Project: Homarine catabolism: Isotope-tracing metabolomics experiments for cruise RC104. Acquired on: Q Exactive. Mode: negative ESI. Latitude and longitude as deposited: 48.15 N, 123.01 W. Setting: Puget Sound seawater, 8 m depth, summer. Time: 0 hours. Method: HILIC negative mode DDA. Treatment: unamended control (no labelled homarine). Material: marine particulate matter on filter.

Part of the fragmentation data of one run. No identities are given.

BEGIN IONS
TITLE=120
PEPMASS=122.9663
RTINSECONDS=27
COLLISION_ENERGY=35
56.995 32
58.029 16
59.984 14
64.018 10
64.060 4
65.013 8
81.045 100
82.029 30
82.953 10
96.044 6
END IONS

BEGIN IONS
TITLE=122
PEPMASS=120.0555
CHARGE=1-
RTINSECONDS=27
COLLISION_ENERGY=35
61.987 2
65.013 2
68.072 1
79.029 3
93.008 1
93.033 1
93.044 1
103.896 1
105.032 1
118.040 1
120.056 100
END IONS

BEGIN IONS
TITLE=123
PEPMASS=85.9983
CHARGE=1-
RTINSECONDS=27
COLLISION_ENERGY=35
50.100 2
52.454 2
55.257 2
66.264 2
70.179 2
85.998 100
END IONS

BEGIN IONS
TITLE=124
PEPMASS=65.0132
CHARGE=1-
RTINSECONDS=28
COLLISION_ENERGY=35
64.005 3
64.969 1
65.013 100
END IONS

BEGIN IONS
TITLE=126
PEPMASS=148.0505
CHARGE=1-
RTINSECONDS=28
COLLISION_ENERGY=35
65.013 34
65.997 20
82.040 10
92.049 25
106.040 36
121.040 14
146.097 34
148.051 100
END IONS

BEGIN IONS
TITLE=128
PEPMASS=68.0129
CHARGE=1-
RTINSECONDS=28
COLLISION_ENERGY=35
50.002 38
56.044 1
65.997 3
68.013 100
END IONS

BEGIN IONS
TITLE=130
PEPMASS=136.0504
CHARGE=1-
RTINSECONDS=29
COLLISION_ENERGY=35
65.013 49
65.997 23
67.029 29
69.082 18
96.032 17
106.040 21
109.040 21
118.040 56
136.051 100
END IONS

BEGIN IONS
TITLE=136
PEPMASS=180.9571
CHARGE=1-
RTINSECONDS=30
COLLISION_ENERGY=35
74.993 100
75.993 3
78.958 4
82.953 4
85.100 3
85.114 3
95.975 5
103.921 3
140.965 47
158.975 17
180.957 8
END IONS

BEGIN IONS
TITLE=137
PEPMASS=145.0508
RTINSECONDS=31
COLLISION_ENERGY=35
64.018 6
65.013 4
77.013 10
99.080 5
100.925 7
113.904 4
116.104 4
118.040 100
145.051 44
END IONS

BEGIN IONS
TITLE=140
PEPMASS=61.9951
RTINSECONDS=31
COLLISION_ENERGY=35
60.992 1
61.987 100
61.995 30
END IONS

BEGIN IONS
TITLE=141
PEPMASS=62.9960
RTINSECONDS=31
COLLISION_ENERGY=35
62.996 100
END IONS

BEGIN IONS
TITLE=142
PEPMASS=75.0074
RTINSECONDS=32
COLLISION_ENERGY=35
53.028 3
55.078 4
59.315 3
59.966 14
64.534 3
66.474 3
72.439 4
72.992 5
75.008 100
END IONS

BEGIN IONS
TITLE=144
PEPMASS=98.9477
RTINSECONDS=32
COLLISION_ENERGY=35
82.953 3
98.948 100
END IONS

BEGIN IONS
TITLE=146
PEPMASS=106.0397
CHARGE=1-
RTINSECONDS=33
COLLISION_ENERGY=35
59.995 2
64.018 12
65.013 14
79.029 1
106.040 100
END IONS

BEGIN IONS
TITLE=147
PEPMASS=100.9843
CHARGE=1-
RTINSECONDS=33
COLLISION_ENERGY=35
56.995 100
58.028 23
60.992 55
73.876 18
74.992 26
END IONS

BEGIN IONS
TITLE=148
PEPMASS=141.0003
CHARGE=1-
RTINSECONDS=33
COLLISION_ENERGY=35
63.961 36
74.993 100
95.101 7
132.165 6
141.001 35
END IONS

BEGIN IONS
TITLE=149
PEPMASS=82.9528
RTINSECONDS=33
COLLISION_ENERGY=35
66.958 6
82.953 100
END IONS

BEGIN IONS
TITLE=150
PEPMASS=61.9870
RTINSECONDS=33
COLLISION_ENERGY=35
60.992 1
61.987 100
61.995 32
END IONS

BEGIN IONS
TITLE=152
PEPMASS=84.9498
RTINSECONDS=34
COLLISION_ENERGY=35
68.955 5
84.950 100
END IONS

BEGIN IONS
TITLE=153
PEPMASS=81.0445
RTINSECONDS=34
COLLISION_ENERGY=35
64.018 5
65.013 18
81.045 100
END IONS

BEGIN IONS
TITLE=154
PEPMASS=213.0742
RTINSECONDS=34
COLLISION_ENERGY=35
63.961 10
64.969 21
65.968 1
66.965 1
92.049 3
93.053 3
136.043 3
137.046 2
141.000 3
142.004 5
146.096 1
147.100 7
148.112 2
149.115 11
156.011 2
157.015 2
213.078 100
END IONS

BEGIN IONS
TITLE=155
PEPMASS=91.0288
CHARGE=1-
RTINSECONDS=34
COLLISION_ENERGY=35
50.002 26
55.047 1
59.013 1
59.966 2
64.018 4
65.013 2
74.990 13
75.914 1
75.961 3
79.039 1
91.029 100
END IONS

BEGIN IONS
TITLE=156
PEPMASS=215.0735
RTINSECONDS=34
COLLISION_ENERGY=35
63.961 1
64.969 1
65.957 11
66.965 21
92.049 3
93.053 3
94.037 1
138.038 2
139.042 2
142.996 3
144.000 5
144.008 6
147.100 9
149.115 14
151.123 1
158.007 2
159.011 2
170.802 1
171.019 1
215.074 100
END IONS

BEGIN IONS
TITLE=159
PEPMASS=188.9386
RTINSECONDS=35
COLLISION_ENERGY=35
56.995 100
59.984 20
65.013 3
65.997 2
79.098 1
81.045 1
82.040 3
82.953 57
91.115 1
93.906 1
106.040 5
107.024 2
114.964 2
120.056 2
123.066 2
124.927 1
130.040 2
147.056 1
147.066 7
148.051 1
150.157 1
162.066 3
162.959 5
163.089 1
173.928 1
188.939 99
END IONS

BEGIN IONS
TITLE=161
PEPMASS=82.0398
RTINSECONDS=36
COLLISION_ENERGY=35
55.975 2
64.018 6
64.996 2
65.997 13
66.009 13
66.017 3
66.958 27
76.925 2
82.040 100
END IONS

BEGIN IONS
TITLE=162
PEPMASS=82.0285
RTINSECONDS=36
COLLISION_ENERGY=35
64.018 5
65.997 9
66.009 9
66.017 2
66.958 18
82.029 100
END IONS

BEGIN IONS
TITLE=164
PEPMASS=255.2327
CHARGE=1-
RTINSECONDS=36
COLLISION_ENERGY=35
255.233 100
END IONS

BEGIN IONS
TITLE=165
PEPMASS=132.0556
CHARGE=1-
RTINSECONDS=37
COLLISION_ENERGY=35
50.002 5
58.947 2
59.015 2
64.018 6
65.013 16
67.029 65
74.002 2
77.013 5
78.082 3
79.047 3
81.045 21
90.034 3
90.863 3
91.029 100
93.000 4
105.045 31
106.040 3
132.056 93
END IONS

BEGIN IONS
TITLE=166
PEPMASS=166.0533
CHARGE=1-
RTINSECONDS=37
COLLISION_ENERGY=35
79.956 48
80.964 3
166.053 100
END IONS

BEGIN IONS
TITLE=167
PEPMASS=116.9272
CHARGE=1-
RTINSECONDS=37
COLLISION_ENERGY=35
73.028 1
90.008 2
99.925 20
116.927 100
END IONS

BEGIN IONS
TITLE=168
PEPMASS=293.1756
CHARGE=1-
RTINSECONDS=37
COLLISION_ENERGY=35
61.987 6
71.013 5
79.956 2
96.959 3
146.965 4
150.965 2
185.890 2
192.115 5
193.159 3
218.094 2
220.146 46
221.154 100
236.105 85
245.859 2
265.068 2
266.013 2
293.177 29
END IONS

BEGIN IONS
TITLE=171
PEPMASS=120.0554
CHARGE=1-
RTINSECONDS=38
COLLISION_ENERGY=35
61.987 2
65.013 2
65.997 2
78.034 1
79.029 3
79.063 1
79.956 1
93.008 1
93.045 2
99.853 1
120.056 100
END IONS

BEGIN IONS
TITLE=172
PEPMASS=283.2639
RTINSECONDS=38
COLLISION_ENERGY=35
283.264 100
END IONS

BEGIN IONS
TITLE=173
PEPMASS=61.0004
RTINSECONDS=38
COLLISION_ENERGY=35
60.992 100
END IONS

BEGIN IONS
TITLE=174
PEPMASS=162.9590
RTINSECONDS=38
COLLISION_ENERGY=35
56.995 100
61.987 4
65.013 5
66.008 2
81.045 2
82.040 10
82.953 1
83.024 1
94.040 1
95.060 3
96.987 1
109.040 1
120.043 3
120.056 3
121.051 41
122.966 36
135.044 2
136.051 9
140.977 30
162.959 9
END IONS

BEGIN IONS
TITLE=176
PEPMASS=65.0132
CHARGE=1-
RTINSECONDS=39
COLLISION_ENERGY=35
64.005 2
64.969 1
65.013 100
END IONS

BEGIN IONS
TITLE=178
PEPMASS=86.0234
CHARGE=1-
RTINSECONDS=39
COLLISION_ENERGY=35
54.980 6
56.932 5
68.917 6
71.977 6
86.023 100
END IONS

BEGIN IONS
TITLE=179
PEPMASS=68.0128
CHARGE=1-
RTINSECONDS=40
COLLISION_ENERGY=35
50.002 43
65.910 1
65.997 3
68.013 100
END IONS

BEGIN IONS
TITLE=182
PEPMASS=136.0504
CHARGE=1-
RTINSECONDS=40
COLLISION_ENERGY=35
63.961 15
64.018 13
65.013 21
65.997 15
66.899 14
67.029 26
77.013 17
91.052 15
94.040 26
96.032 30
106.040 29
109.040 26
118.040 45
121.027 14
136.051 100
END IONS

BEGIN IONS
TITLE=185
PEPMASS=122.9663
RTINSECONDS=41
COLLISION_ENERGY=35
50.902 4
55.972 3
56.995 29
58.029 12
59.984 7
64.018 14
65.013 7
81.045 100
82.029 28
82.953 15
83.966 4
95.013 5
96.044 7
END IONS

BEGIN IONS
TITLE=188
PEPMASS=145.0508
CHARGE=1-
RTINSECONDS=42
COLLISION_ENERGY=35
77.013 9
79.037 4
80.098 3
83.865 3
100.925 6
117.058 4
118.040 100
127.095 3
145.051 50
END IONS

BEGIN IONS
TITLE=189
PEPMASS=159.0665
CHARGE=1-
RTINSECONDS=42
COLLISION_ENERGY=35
61.987 7
65.013 49
72.069 5
78.918 100
81.045 4
89.013 5
90.008 5
90.969 4
91.029 17
93.053 14
97.064 4
101.076 4
105.045 5
106.040 36
112.949 4
113.096 9
115.075 12
116.024 5
118.040 24
118.941 14
119.048 12
132.018 4
132.056 54
133.051 4
136.951 5
155.185 4
159.067 60
END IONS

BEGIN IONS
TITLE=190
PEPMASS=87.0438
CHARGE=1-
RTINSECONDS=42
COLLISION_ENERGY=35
70.984 4
79.082 4
87.044 100
END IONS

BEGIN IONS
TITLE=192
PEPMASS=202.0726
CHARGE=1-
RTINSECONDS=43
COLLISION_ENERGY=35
63.968 26
82.040 33
95.975 26
106.040 46
113.910 29
116.927 53
132.055 39
133.051 35
134.035 33
159.067 34
162.054 34
175.062 67
202.073 100
END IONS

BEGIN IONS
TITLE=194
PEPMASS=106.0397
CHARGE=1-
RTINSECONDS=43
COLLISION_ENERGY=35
59.995 1
64.018 11
65.013 13
79.029 1
106.040 100
END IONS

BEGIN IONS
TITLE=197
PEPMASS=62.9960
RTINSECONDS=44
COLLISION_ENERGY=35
60.992 1
62.996 100
END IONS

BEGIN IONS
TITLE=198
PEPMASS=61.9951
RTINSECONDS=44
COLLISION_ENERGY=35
60.992 1
61.987 100
61.995 33
END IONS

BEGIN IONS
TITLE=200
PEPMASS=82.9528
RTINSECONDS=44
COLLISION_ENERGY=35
66.958 5
82.953 100
END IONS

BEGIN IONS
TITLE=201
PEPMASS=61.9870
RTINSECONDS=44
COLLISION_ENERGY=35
60.992 1
61.987 100
61.995 32
END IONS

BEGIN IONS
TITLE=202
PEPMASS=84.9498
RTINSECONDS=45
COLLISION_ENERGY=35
68.955 5
84.950 100
END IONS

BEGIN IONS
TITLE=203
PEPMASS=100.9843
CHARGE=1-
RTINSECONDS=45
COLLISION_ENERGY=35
56.995 100
58.028 16
60.992 53
69.044 15
69.095 12
74.993 16
84.950 16
END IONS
